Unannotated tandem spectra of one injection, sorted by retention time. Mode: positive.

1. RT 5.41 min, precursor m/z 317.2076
n,mz,abundance
1,317.2081,1000
2,315.2245,665
3,315.1930,250
4,256.1852,98
5,315.1412,97
6,265.1273,76
7,315.0570,73
8,211.0634,70
9,189.0880,69
10,241.9919,69
11,245.1228,68
12,197.1275,66
13,205.0892,66
14,257.8987,66
15,234.1644,65
16,298.3181,65
17,135.1205,62
18,214.9090,61
19,107.0869,58
20,177.0868,58
21,278.2152,58
22,129.0502,57
23,218.1275,57
24,300.2012,55
25,315.2867,55
26,207.2038,54
27,231.2285,54
28,237.0758,54

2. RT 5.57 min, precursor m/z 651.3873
n,mz,abundance
1,339.2496,1000
2,651.3931,816
3,649.4391,249
4,335.2171,183
5,227.1965,176
6,334.1781,136
7,317.2139,130
8,340.2541,124
9,333.1830,121
10,339.1874,114
11,351.1349,97
12,497.9761,88
13,583.4194,83
14,466.5291,80
15,192.1433,77
16,649.2143,77
17,337.1974,75
18,481.2552,75
19,351.1812,74
20,535.9221,74
21,235.1367,72
22,634.3959,72
23,642.2451,72
24,648.9069,71
25,316.1953,69
26,435.2603,69
27,436.8104,69
28,332.1909,67

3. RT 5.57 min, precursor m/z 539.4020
n,mz,abundance
1,539.4006,1000
2,228.0705,86
3,334.1635,85
4,456.3158,85
5,235.0970,83
6,183.9479,80
7,333.1711,80
8,405.1280,80
9,465.3134,78
10,480.5263,78
11,239.2101,76
12,343.2361,76
13,201.1660,75
14,351.1536,75
15,464.4894,75
16,145.1029,73
17,199.0938,73
18,251.1449,73
19,303.2052,73
20,265.2275,72
21,498.4870,72
22,323.1341,70
23,341.2369,70
24,401.1718,70
25,191.0744,68
26,399.2169,68
27,475.1680,68
28,197.1245,65

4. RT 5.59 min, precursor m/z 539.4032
n,mz,abundance
1,539.3999,1000
2,339.2548,156
3,389.3098,124
4,173.0728,118
5,537.3361,105
6,496.9953,93
7,308.6882,91
8,124.0797,86
9,533.5200,86
10,340.2488,76
11,221.0471,74
12,507.4857,74
13,205.0349,72
14,509.9952,72
15,148.0740,71
16,368.2251,71
17,379.1785,69
18,492.2945,69
19,299.2537,68
20,211.1038,66
21,243.0611,66
22,324.2120,66
23,475.1536,66
24,327.0816,64
25,329.2088,64
26,463.1738,64
27,198.1767,63
28,410.2358,63

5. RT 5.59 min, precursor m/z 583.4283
n,mz,abundance
1,583.4257,1000
2,581.3610,141
3,227.1952,100
4,471.6590,87
5,456.2693,85
6,215.0869,81
7,365.1495,79
8,161.0567,78
9,340.2524,78
10,497.2394,76
11,145.0981,75
12,248.1294,75
13,199.0967,73
14,137.0568,72
15,183.1202,72
16,317.0347,72
17,177.1053,70
18,565.3517,69
19,333.1785,68
20,449.3112,68
21,265.1012,66
22,266.1490,65
23,311.1338,65
24,411.2563,65
25,204.0415,63
26,547.2514,63
27,217.0998,62
28,353.1931,62

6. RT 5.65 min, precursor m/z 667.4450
n,mz,abundance
1,339.2515,1000
2,357.2029,312
3,333.1736,307
4,305.2071,240
5,353.2278,235
6,351.1859,213
7,340.2536,159
8,649.4282,156
9,334.1794,139
10,293.1388,133
11,358.2054,118
12,311.1555,109
13,667.4550,105
14,336.2519,102
15,349.1470,95
16,352.1889,94
17,609.4017,94
18,312.1626,85
19,349.2000,74
20,665.4014,70
21,348.2267,70
22,664.3722,69
23,355.2295,67
24,650.4351,67
25,184.0723,66
26,353.2966,65
27,355.1792,64
28,299.1533,61

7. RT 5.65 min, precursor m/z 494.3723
n,mz,abundance
1,336.2401,1000
2,336.7447,522
3,327.2357,221
4,309.1704,219
5,318.2308,189
6,318.7340,168
7,237.1801,158
8,337.2421,119
9,225.2273,113
10,161.1351,109
11,295.2016,104
12,313.2158,104
13,317.2223,104
14,327.7390,104
15,189.0032,102
16,304.2149,102
17,109.1002,100
18,326.2265,100
19,265.1403,96
20,304.7303,96
21,325.7263,96
22,345.7448,96
23,476.3391,96
24,294.2108,94
25,339.2466,94
26,346.7151,94
27,283.1368,92
28,196.1284,91

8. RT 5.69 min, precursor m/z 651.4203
n,mz,abundance
1,339.2493,1000
2,339.1885,354
3,340.2534,154
4,335.2189,145
5,649.4418,81
6,336.2229,81
7,289.1781,69
8,338.2390,62
9,337.2302,61
10,340.1965,58
11,343.2246,56
12,311.1543,53
13,342.2049,47
14,341.2606,44
15,357.1901,40
16,290.1750,38
17,333.1972,37
18,333.1733,36
19,319.1880,34
20,311.2359,33
21,651.4116,32
22,293.1399,31
23,338.1341,31
24,351.1836,31

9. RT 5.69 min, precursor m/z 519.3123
n,mz,abundance
1,519.3135,1000
2,227.1993,261
3,517.3633,136
4,516.3000,110
5,401.3478,107
6,318.2127,94
7,516.8021,89
8,210.1207,87
9,480.4660,78
10,317.2052,77
11,117.0675,74
12,131.0863,72
13,503.2622,72
14,315.0689,71
15,368.3439,71
16,419.2096,71
17,486.3164,71
18,333.1933,69
19,351.1243,69
20,380.1290,69
21,508.3227,69
22,189.1099,68
23,517.4277,68
24,221.1362,66
25,516.7599,66
26,291.1736,64
27,355.1523,64
28,476.1003,64

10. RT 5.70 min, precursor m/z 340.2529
n,mz,abundance
1,340.2526,1000
2,299.1555,206
3,104.9843,151
4,172.1455,146
5,151.0071,141
6,321.2522,138
7,338.0686,138
8,303.1367,133
9,173.1313,122
10,286.2165,122
11,177.0473,120
12,330.6519,117
13,131.0887,112
14,225.0663,112
15,253.1017,112
16,277.1676,112
17,162.1399,109
18,202.1586,107
19,200.1460,104
20,280.2577,104
21,323.1570,104
22,296.2527,102
23,303.2344,102
24,337.2055,102
25,245.1107,99
26,304.2292,99
27,219.1107,91
28,337.2421,91

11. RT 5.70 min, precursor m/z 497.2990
n,mz,abundance
1,497.2987,1000
2,227.2014,206
3,494.2959,104
4,494.8065,87
5,228.2033,74
6,321.1916,69
7,495.3751,55
8,188.1043,53
9,301.7038,53
10,427.2474,53
11,168.1037,52
12,293.1436,51
13,327.2947,51
14,395.2318,51
15,231.1079,50
16,300.2018,50
17,133.0838,49
18,185.0974,48
19,442.2819,48
20,111.0716,47
21,152.0581,47
22,344.2001,47
23,453.8248,47
24,491.3553,47
25,229.1292,46
26,229.2132,46
27,256.1537,46
28,298.1638,46

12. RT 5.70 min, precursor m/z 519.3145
n,mz,abundance
1,519.3139,1000
2,227.2003,302
3,517.3630,222
4,508.3221,191
5,516.3420,137
6,361.6787,126
7,299.1682,113
8,401.3842,109
9,508.8282,100
10,177.1162,98
11,395.9281,98
12,367.3273,95
13,232.1286,89
14,328.2856,87
15,133.0856,86
16,442.2065,86
17,203.1644,84
18,312.1568,84
19,343.2260,84
20,142.1195,82
21,368.3290,82
22,222.9663,80
23,228.2019,80
24,250.1499,80
25,482.2568,80
26,288.1153,78
27,501.0199,78
28,516.8331,78

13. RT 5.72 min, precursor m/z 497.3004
n,mz,abundance
1,497.2993,1000
2,227.1991,363
3,495.3806,199
4,228.1193,117
5,228.2028,109
6,495.3236,65
7,486.3199,57
8,265.1438,53
9,495.2365,45
10,361.2208,41
11,460.9969,36
12,349.1619,34
13,494.2858,34
14,494.8583,34
15,144.0789,34
16,395.2195,34
17,494.8198,34
18,255.1290,32
19,301.1992,31
20,464.7951,31
21,387.2596,30
22,196.0812,30
23,352.7263,30
24,229.1254,29
25,279.1545,27
26,486.8055,27
27,244.1518,27
28,93.0687,26

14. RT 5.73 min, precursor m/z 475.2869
n,mz,abundance
1,475.2860,1000
2,227.2006,335
3,473.3407,174
4,228.2043,139
5,301.2012,81
6,142.1235,73
7,133.0847,61
8,327.1326,59
9,387.2009,54
10,196.0898,52
11,190.1488,51
12,411.2100,48
13,254.1572,47
14,132.1047,47
15,57.9904,46
16,221.1445,46
17,260.1508,46
18,348.2662,46
19,472.2969,46
20,239.1522,45
21,272.0555,45
22,339.2772,45
23,464.7968,45
24,183.1152,44
25,373.2267,44
26,180.1139,43
27,234.0733,43
28,143.1249,42

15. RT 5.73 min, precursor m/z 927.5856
n,mz,abundance
1,927.5848,1000
2,922.9890,143
3,923.0425,96
4,227.1988,86
5,237.1312,80
6,228.2123,73
7,802.1807,70
8,461.9718,66
9,748.0909,60
10,340.2641,59
11,622.8256,59
12,167.1451,58
13,203.1020,58
14,924.6547,58
15,309.1785,56
16,845.3448,56
17,425.1723,55
18,925.7163,55
19,882.9387,53
20,920.4686,53
21,226.9513,52
22,229.0730,52
23,656.9875,52
24,591.1377,51
25,371.1839,49
26,396.1696,49
27,411.1885,49
28,483.0962,49

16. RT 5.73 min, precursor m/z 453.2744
n,mz,abundance
1,453.2757,1000
2,227.2012,567
3,228.1997,221
4,177.1127,196
5,184.0925,156
6,183.1744,124
7,142.9406,115
8,159.0828,106
9,240.1073,106
10,102.0663,102
11,442.2734,99
12,93.0687,90
13,133.0830,88
14,413.2573,88
15,393.3028,86
16,220.8671,84
17,353.2086,84
18,397.3113,84
19,333.1598,83
20,364.2646,83
21,163.1475,81
22,219.1237,81
23,221.1427,79
24,321.6839,79
25,437.2774,79
26,319.0442,77
27,265.1615,75
28,368.1151,75

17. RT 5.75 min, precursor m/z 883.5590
n,mz,abundance
1,883.5599,1000
2,880.6046,62
3,879.5988,45
4,228.2046,41
5,134.0883,29
6,555.2703,29
7,821.5282,29
8,642.4525,27
9,225.1854,27
10,821.4883,27
11,229.0792,26
12,255.1382,26
13,436.2037,25
14,876.3204,25
15,149.0542,24
16,641.1315,24
17,227.1996,24
18,463.3239,24
19,543.2318,24
20,705.2965,24
21,365.1421,23
22,600.2838,23
23,837.1812,23
24,577.1871,23
25,769.2718,23
26,165.0876,22
27,437.2186,22
28,481.2862,22

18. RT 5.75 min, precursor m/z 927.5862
n,mz,abundance
1,927.5854,1000
2,923.0038,85
3,227.1919,80
4,271.2318,79
5,923.6352,75
6,923.5071,70
7,172.1269,62
8,925.3103,61
9,688.4422,53
10,228.2000,51
11,797.9575,50
12,206.9947,47
13,823.8287,46
14,855.0349,41
15,924.0878,41
16,924.5840,41
17,288.9194,39
18,313.1699,39
19,723.3713,39
20,411.3452,38
21,541.1694,38
22,850.5712,38
23,852.2321,38
24,922.4066,38
25,611.0201,37
26,780.2682,37
27,449.2776,36
28,496.3036,36

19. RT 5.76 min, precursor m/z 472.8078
n,mz,abundance
1,227.2000,1000
2,464.2995,371
3,464.7995,182
4,228.1985,168
5,465.2859,160
6,298.1771,132
7,177.1195,130
8,196.0782,116
9,188.1019,110
10,289.1224,110
11,377.2202,107
12,199.1249,103
13,226.2198,101
14,354.1814,101
15,111.1176,99
16,353.2680,97
17,362.2271,97
18,395.1952,97
19,195.1234,95
20,337.1502,95
21,433.2450,95
22,309.1361,93
23,244.1577,91
24,166.0890,89
25,323.7142,89
26,368.3371,89
27,373.2146,89
28,383.2121,89

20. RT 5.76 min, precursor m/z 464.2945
n,mz,abundance
1,227.1986,1000
2,257.1672,203
3,461.2870,173
4,437.0688,133
5,375.2243,127
6,323.2166,118
7,228.2049,114
8,378.2026,114
9,301.2022,104
10,374.2149,104
11,397.2354,104
12,462.7500,104
13,362.2044,102
14,427.3907,102
15,359.1202,99
16,251.0411,97
17,271.2318,97
18,333.1814,97
19,373.2261,97
20,407.1806,97
21,461.7530,97
22,253.1868,95
23,349.1986,95
24,178.1265,93
25,209.0068,93
26,442.1899,93
27,320.1931,91
28,431.2562,91

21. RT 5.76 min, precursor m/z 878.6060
n,mz,abundance
1,878.6107,1000
2,227.2000,733
3,228.2026,312
4,861.5444,137
5,209.0097,115
6,580.2226,115
7,840.5245,111
8,781.2859,107
9,145.0670,103
10,469.1642,100
11,132.9844,98
12,687.8940,96
13,165.1694,94
14,268.2311,94
15,273.2382,94
16,317.0916,94
17,573.3444,94
18,775.3892,94
19,823.2690,94
20,277.1109,92
21,183.1715,88
22,379.0508,88
23,393.3615,88
24,605.9829,88
25,862.5881,88
26,493.2888,85
27,732.4137,85
28,141.1222,81

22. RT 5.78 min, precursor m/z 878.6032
n,mz,abundance
1,227.2002,1000
2,878.6040,590
3,228.2048,146
4,229.2023,84
5,230.2097,81
6,133.0844,74
7,371.1603,74
8,524.8032,74
9,796.3721,71
10,239.0687,69
11,301.2090,68
12,611.0889,68
13,674.8748,68
14,265.1596,62
15,683.2090,62
16,117.0868,60
17,177.0815,60
18,305.1971,60
19,365.3474,60
20,584.1603,60
21,807.6679,60
22,161.0921,59
23,740.3311,59
24,411.1999,57
25,420.1226,57
26,480.2911,57
27,874.2593,57
28,565.2856,56

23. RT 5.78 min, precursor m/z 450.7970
n,mz,abundance
1,227.1987,1000
2,228.2035,292
3,449.2910,142
4,442.2838,133
5,183.1744,113
6,184.0927,103
7,232.1298,100
8,351.7098,85
9,165.1592,83
10,276.1508,82
11,102.0681,80
12,133.0865,80
13,301.2056,76
14,153.0657,75
15,219.1781,73
16,319.1931,73
17,448.2764,72
18,273.1790,70
19,305.2570,70
20,177.1169,69
21,257.1672,69
22,311.9242,69
23,371.2332,69
24,431.2877,69
25,97.1012,67
26,174.0697,67
27,142.9343,66
28,222.0989,66

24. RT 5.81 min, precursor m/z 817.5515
n,mz,abundance
1,227.1993,1000
2,228.2030,574
3,817.5396,326
4,751.4833,116
5,133.0838,108
6,177.1118,104
7,359.2787,100
8,441.2626,100
9,351.1428,85
10,310.2052,82
11,813.4857,79
12,382.2738,78
13,657.4818,78
14,308.1844,74
15,201.0706,71
16,263.1477,71
17,265.9641,71
18,671.4308,70
19,230.2068,68
20,373.1685,68
21,482.1425,67
22,321.2446,66
23,680.3044,66
24,661.0947,64
25,309.1960,63
26,175.0876,62
27,459.2905,62
28,403.2913,60

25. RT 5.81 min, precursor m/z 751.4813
n,mz,abundance
1,751.4810,1000
2,747.5305,22
3,227.2001,21
4,551.2951,16
5,716.6265,14
6,749.5096,14
7,388.1880,13
8,621.2216,13
9,334.1712,13
10,133.0854,13
11,221.0502,13
12,336.1643,12
13,710.8574,12
14,338.2145,12
15,227.2780,11
16,594.8980,11
17,379.1284,11
18,707.2590,11
19,376.1889,10
20,384.2063,10
21,446.5356,10
22,454.3288,10
23,365.1346,10
24,684.4428,10
25,233.0419,10
26,322.2335,10
27,384.2570,10
28,584.2568,10

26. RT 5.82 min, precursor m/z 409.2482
n,mz,abundance
1,409.2477,1000
2,227.1990,112
3,406.7393,70
4,406.2368,42
5,277.0963,24
6,161.0618,23
7,133.0865,21
8,183.1759,21
9,228.2040,20
10,351.1897,15
11,177.1140,14
12,265.1640,14
13,196.0823,14
14,109.1043,14
15,155.1039,13
16,398.7601,13
17,189.0907,13
18,240.0977,13
19,362.9926,13
20,126.0204,12
21,184.1776,12
22,361.1143,12
23,239.1646,11
24,317.1943,11
25,339.2107,11
26,335.2270,11
27,174.0696,11
28,263.1509,11

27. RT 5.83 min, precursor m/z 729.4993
n,mz,abundance
1,227.1996,1000
2,228.2021,489
3,729.4959,313
4,177.1136,99
5,359.2781,80
6,727.4689,73
7,133.0857,72
8,315.2502,61
9,271.2281,61
10,265.1558,55
11,686.4695,51
12,309.1910,49
13,181.1604,45
14,403.3015,43
15,221.1345,42
16,187.1144,42
17,547.3414,41
18,227.2689,37
19,685.4755,37
20,168.0053,36
21,331.2813,36
22,573.4349,36
23,327.2096,35
24,176.0969,34
25,406.2267,34
26,599.3332,34
27,310.2078,34
28,313.0888,34

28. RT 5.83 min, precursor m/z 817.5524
n,mz,abundance
1,227.1990,1000
2,751.4792,753
3,752.4799,431
4,753.4840,160
5,309.1885,146
6,228.2038,141
7,437.1561,132
8,585.2817,118
9,815.4915,116
10,814.4827,113
11,247.1398,111
12,817.5591,99
13,767.4787,95
14,813.4794,95
15,121.1005,93
16,263.1089,93
17,813.6349,92
18,321.1304,88
19,354.2450,88
20,621.7622,86
21,117.0890,79
22,223.1264,79
23,159.0826,77
24,225.1764,77
25,248.9830,77
26,401.2001,77
27,175.0981,76
28,329.1511,74

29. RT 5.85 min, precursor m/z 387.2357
n,mz,abundance
1,387.2352,1000
2,227.1994,92
3,384.2264,90
4,385.2944,70
5,384.7270,49
6,385.2426,36
7,228.2028,32
8,177.1135,26
9,152.0595,23
10,153.0657,20
11,183.1723,19
12,189.0413,19
13,294.1627,19
14,221.1311,18
15,196.0903,17
16,366.0742,16
17,145.1029,16
18,385.3910,15
19,184.1744,15
20,213.0224,15
21,318.6917,14
22,344.2251,14
23,156.1118,14
24,297.2909,14
25,174.0697,14
26,149.0346,13
27,265.1562,13
28,380.2332,13

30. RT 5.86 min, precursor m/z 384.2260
n,mz,abundance
1,384.2241,1000
2,227.1997,461
3,196.0841,263
4,277.0999,188
5,174.0728,181
6,161.0654,159
7,152.0564,158
8,233.0668,147
9,183.1736,126
10,175.0769,123
11,205.0880,106
12,218.0992,102
13,365.1460,102
14,280.1804,91
15,284.1396,91
16,366.1656,88
17,117.0394,74
18,197.0882,73
19,361.2238,73
20,153.0730,71
21,113.1322,70
22,326.1248,70
23,314.2166,69
24,141.8868,66
25,296.1759,66
26,141.0464,64
27,214.1393,64
28,227.7701,64

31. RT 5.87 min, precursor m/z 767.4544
n,mz,abundance
1,767.4507,1000
2,723.4169,111
3,542.2424,96
4,226.9477,88
5,753.3842,77
6,724.4302,76
7,541.2595,72
8,335.2303,66
9,191.0551,65
10,366.1579,64
11,428.2383,64
12,343.2361,63
13,765.4889,62
14,347.1446,59
15,366.2112,58
16,752.4176,57
17,214.1276,56
18,227.1877,56
19,271.1398,55
20,170.0675,53
21,452.1715,53
22,156.9858,52
23,359.2141,52
24,533.3450,52
25,658.2415,51
26,313.2505,50
27,765.4156,50
28,164.1120,49

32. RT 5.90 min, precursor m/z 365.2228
n,mz,abundance
1,365.2208,1000
2,362.7143,250
3,363.2140,104
4,227.2013,80
5,362.2147,70
6,363.2458,57
7,233.0613,54
8,265.0201,45
9,133.1014,43
10,198.0841,43
11,218.0952,43
12,363.3123,41
13,193.1599,40
14,252.1521,40
15,363.7216,40
16,145.0166,40
17,178.0653,37
18,249.1147,37
19,262.1273,37
20,225.1016,35
21,123.1237,34
22,152.0553,34
23,321.2229,34
24,281.0859,33
25,226.9512,32
26,295.1978,32
27,211.0545,31
28,235.0665,31

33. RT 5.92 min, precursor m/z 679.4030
n,mz,abundance
1,679.4017,1000
2,453.1984,39
3,227.1987,34
4,677.3719,34
5,371.1578,29
6,308.2618,28
7,189.0441,24
8,677.4288,24
9,408.2388,24
10,659.4680,23
11,161.1426,22
12,375.1934,22
13,563.8432,22
14,218.9719,20
15,185.1214,19
16,233.0813,19
17,570.2698,19
18,636.9353,19
19,147.1141,19
20,483.2879,19
21,329.1871,18
22,551.1086,18
23,261.1819,18
24,278.9460,18
25,365.1306,18
26,477.3036,18
27,579.0341,18
28,651.0872,18

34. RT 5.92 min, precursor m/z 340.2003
n,mz,abundance
1,340.2007,1000
2,233.0704,133
3,227.1984,124
4,277.0933,110
5,152.0583,99
6,183.0826,92
7,249.1192,90
8,196.0880,86
9,174.0708,77
10,189.0418,70
11,130.0469,55
12,228.1993,55
13,153.0764,54
14,250.1273,52
15,161.0668,48
16,277.8070,43
17,281.1975,43
18,227.1068,42
19,205.0948,41
20,209.1478,41
21,218.0951,41
22,279.2352,40
23,321.1271,40
24,233.1269,39
25,239.1702,37
26,259.1338,37
27,274.1586,37
28,176.0659,36

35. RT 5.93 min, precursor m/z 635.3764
n,mz,abundance
1,635.3759,1000
2,633.4206,102
3,227.1987,65
4,575.2807,58
5,632.4327,54
6,307.2653,50
7,595.3881,46
8,188.0275,45
9,340.7079,43
10,305.2466,42
11,318.1875,40
12,459.7919,39
13,473.0865,39
14,337.1610,39
15,610.2969,38
16,229.0877,35
17,140.0649,35
18,317.0702,35
19,335.2118,35
20,340.2018,35
21,453.2178,34
22,599.8789,34
23,351.1874,33
24,486.1448,33
25,318.6812,32
26,368.2596,32
27,567.1515,32
28,184.0722,32

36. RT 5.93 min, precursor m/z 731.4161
n,mz,abundance
1,663.4305,1000
2,664.4242,430
3,227.1973,167
4,665.4596,91
5,686.4015,86
6,219.0720,64
7,147.0755,58
8,729.4911,57
9,105.0730,55
10,665.4243,54
11,148.0547,51
12,288.0708,50
13,538.8290,50
14,340.1974,49
15,462.0565,49
16,212.1374,48
17,228.2149,47
18,505.0050,46
19,226.1002,45
20,389.1137,45
21,161.1325,44
22,656.5325,44
23,623.2369,43
24,636.3728,43
25,397.2274,42
26,728.4503,42
27,177.1106,41
28,271.2252,40

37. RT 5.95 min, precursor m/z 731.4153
n,mz,abundance
1,663.4285,1000
2,664.4318,496
3,728.4479,116
4,665.4377,101
5,177.1158,92
6,429.1532,88
7,602.4063,86
8,257.1096,85
9,301.1259,85
10,727.4480,83
11,657.7822,81
12,569.0392,79
13,227.1940,78
14,142.9366,76
15,661.4625,76
16,309.1848,72
17,461.2395,71
18,597.8379,71
19,670.3784,71
20,389.2823,69
21,409.0312,69
22,308.1987,67
23,228.2059,65
24,239.2378,65
25,685.4161,65
26,533.3037,63
27,265.1562,62
28,427.1188,62

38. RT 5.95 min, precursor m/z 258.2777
n,mz,abundance
1,256.2985,1000
2,258.2798,423
3,179.9705,103
4,225.1464,98
5,147.1180,89
6,148.1248,89
7,207.1752,85
8,121.1069,83
9,151.1143,83
10,215.0723,83
11,133.0761,78
12,154.1263,78
13,241.1502,72
14,256.2518,70
15,142.9270,67
16,213.1676,67
17,215.2095,67
18,107.9639,65
19,203.1809,65

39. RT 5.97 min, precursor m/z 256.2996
n,mz,abundance
1,256.3003,1000
2,242.9494,100
3,176.1108,91
4,225.2511,78
5,212.2157,77
6,235.1277,77
7,149.1295,75
8,165.1592,75
9,254.1853,75
10,132.9087,74
11,240.1779,74
12,187.1743,72
13,223.2007,72
14,191.0360,67
15,99.9061,66
16,131.0498,66
17,189.1290,66
18,74.9186,64
19,216.9767,64
20,195.1345,61
21,151.1536,59
22,196.0169,58

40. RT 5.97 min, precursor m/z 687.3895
n,mz,abundance
1,619.4016,1000
2,620.4039,273
3,227.1974,143
4,685.4357,87
5,621.4094,61
6,376.2274,51
7,361.2618,48
8,647.6437,46
9,175.1191,45
10,267.0134,45
11,367.2521,45
12,117.0868,43
13,617.1307,43
14,685.3802,43
15,175.0085,42
16,360.2185,42
17,642.3112,42
18,684.4282,42
19,684.4660,42
20,226.9420,40
21,349.2358,40
22,624.1516,40
23,390.1156,39
24,622.4017,38
25,201.1295,37
26,375.2513,37
27,444.1666,36
28,175.0928,35

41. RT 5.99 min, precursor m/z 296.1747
n,mz,abundance
1,296.1743,1000
2,277.2153,168
3,233.0680,144
4,152.0585,123
5,277.0978,103
6,227.1995,101
7,183.0781,69
8,141.0442,69
9,153.0929,59
10,278.2187,55
11,196.0877,55
12,135.1159,49
13,189.0420,44
14,251.0839,43
15,139.0527,42
16,145.0152,41
17,247.0836,37
18,239.0873,34
19,279.2088,34
20,205.0892,33
21,228.2042,33
22,105.0713,32
23,109.1026,32
24,190.1651,32
25,261.1885,31
26,174.0737,31
27,149.0931,30
28,130.0447,30

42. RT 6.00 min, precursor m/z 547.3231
n,mz,abundance
1,547.3234,1000
2,227.2020,121
3,545.3640,116
4,296.1752,110
5,291.1973,92
6,489.2262,83
7,480.1911,76
8,331.1801,75
9,425.0570,74
10,296.6742,72
11,279.1523,70
12,256.9504,68
13,194.7928,65
14,251.9534,65
15,357.3085,58
16,239.1889,57
17,205.0807,55
18,261.1403,55
19,291.1158,54
20,277.1010,53
21,135.1159,49
22,215.1076,49
23,343.2169,49
24,485.3468,49
25,243.0333,48
26,334.1676,48
27,226.1153,47
28,313.2722,47

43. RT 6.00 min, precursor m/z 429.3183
n,mz,abundance
1,429.3171,1000
2,245.0948,230
3,427.2987,119
4,371.7820,117
5,293.0717,94
6,337.2198,92
7,309.2167,91
8,413.1558,91
9,154.0005,89
10,163.1476,89
11,360.2149,85
12,158.9622,83
13,226.9871,83
14,333.0662,83
15,136.0824,81
16,287.1496,81
17,359.0298,81
18,317.0527,79
19,392.2769,77
20,396.3300,77
21,411.2243,77
22,91.0692,76
23,225.8371,76
24,301.2196,76
25,416.6869,76
26,177.9035,74
27,285.2371,74
28,310.2930,72

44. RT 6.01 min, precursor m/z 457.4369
n,mz,abundance
1,324.3261,1000
2,457.4363,835
3,325.3284,244
4,134.1176,76

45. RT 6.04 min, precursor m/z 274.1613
n,mz,abundance
1,274.1610,1000
2,183.0765,140
3,189.0394,113
4,233.0700,94
5,227.2010,86
6,272.2872,79
7,161.0633,70
8,145.0172,69
9,207.0625,59
10,203.1242,43
11,259.1272,40
12,125.1327,37
13,240.7857,37
14,255.1729,36
15,124.0242,35
16,130.0479,35
17,169.0697,35
18,230.1008,35
19,203.1809,35
20,207.0448,34
21,97.0207,33
22,152.0602,33
23,214.9176,32
24,234.0740,32
25,208.0955,30
26,100.9931,29
27,127.0367,29
28,209.1217,29

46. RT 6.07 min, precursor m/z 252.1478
n,mz,abundance
1,252.1474,1000
2,139.0514,290
3,161.0626,192
4,145.0183,157
5,163.0607,98
6,208.0639,94
7,188.7923,89
8,231.1315,86
9,206.1535,84
10,172.9346,80
11,181.1138,78
12,230.1355,78
13,239.1393,77
14,190.1456,69
15,229.2261,69
16,232.1280,65
17,233.0709,65
18,219.2173,63
19,233.1571,63
20,250.1492,63
21,126.0427,61
22,210.0582,61
23,235.1214,60
24,165.0823,58
25,250.1020,58
26,124.9858,57
27,168.9843,57
28,149.0953,55

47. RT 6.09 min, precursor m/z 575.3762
n,mz,abundance
1,575.3751,1000
2,573.3975,802
3,301.1426,532
4,325.2021,52
5,205.0978,48
6,412.2299,48
7,423.2944,48
8,254.0839,48
9,439.7610,48
10,233.8996,45
11,297.2443,45
12,573.3068,44
13,257.1961,43
14,521.3622,42
15,561.3181,41
16,173.1364,40
17,282.1731,39
18,535.3056,39
19,541.3442,38
20,155.0668,37
21,185.0105,37
22,298.1601,37
23,334.2331,37
24,173.0788,35
25,175.8865,35
26,414.2893,35
27,456.1422,35
28,549.3117,35

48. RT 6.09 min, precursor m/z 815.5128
n,mz,abundance
1,815.5139,1000
2,307.2599,152
3,811.5150,139
4,199.1316,87
5,143.0819,75
6,161.0543,75
7,226.1123,75
8,348.3253,71
9,811.6157,70
10,226.9511,65
11,255.2051,65
12,621.3607,62
13,189.1674,61
14,233.0663,61
15,441.3024,60
16,501.6655,60
17,169.1165,58
18,219.0957,58
19,265.1598,58
20,608.2194,58
21,691.3699,58
22,95.0801,57
23,127.0414,57
24,158.9672,57
25,285.0993,57
26,351.2846,57
27,812.5404,57
28,228.1369,55

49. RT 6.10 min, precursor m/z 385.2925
n,mz,abundance
1,385.2919,1000
2,383.2809,109
3,383.2251,105
4,147.0780,94
5,368.3438,94
6,135.1157,92
7,131.0886,89
8,255.0906,89
9,177.1107,81
10,269.2590,81
11,267.1437,80
12,306.1167,80
13,307.1343,80
14,193.1270,78
15,260.0960,78
16,225.2871,72
17,319.1115,72
18,214.0463,70
19,297.1780,69
20,369.2191,69
21,192.9970,67
22,329.2379,67
23,257.1092,65
24,307.2285,65
25,205.0892,63
26,279.2321,63
27,328.8913,63
28,363.1218,63

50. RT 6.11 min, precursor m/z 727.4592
n,mz,abundance
1,727.4597,1000
2,723.5161,95
3,724.5173,89
4,580.1558,64
5,526.8801,63
6,478.2740,60
7,475.2798,57
8,309.1922,54
9,177.1103,53
10,227.1950,53
11,397.1721,53
12,164.0664,51
13,353.2121,51
14,406.1427,51
15,449.3453,51
16,456.9501,51
17,526.3594,50
18,568.3233,48
19,393.2275,47
20,441.2983,47
21,471.2532,47
22,97.9169,46
23,357.1693,46
24,393.1999,46
25,505.1933,46
26,559.7679,46
27,689.0902,46
28,355.2348,45

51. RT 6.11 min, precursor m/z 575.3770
n,mz,abundance
1,575.3753,1000
2,573.3961,571
3,301.1396,358
4,531.3555,79
5,235.2072,56
6,424.8929,56
7,510.3557,55
8,255.2655,53
9,567.8774,53
10,302.1445,52
11,276.1510,51
12,301.2265,50
13,573.8738,46
14,443.2906,45
15,472.1869,44
16,515.2454,44
17,331.6765,43
18,111.0841,42
19,299.1816,42
20,375.2002,42
21,385.0417,42
22,458.9050,42
23,166.0891,41
24,270.2527,40
25,457.3203,40
26,569.3723,40
27,572.3253,40
28,291.1770,39

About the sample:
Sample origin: Cyanobacteria
Acquired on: maXis
Preparation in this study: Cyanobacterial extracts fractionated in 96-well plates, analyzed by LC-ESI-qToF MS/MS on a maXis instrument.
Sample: method: LC-ESI-qToF MS/MS, maXis
Dataset: Cyanobacteria
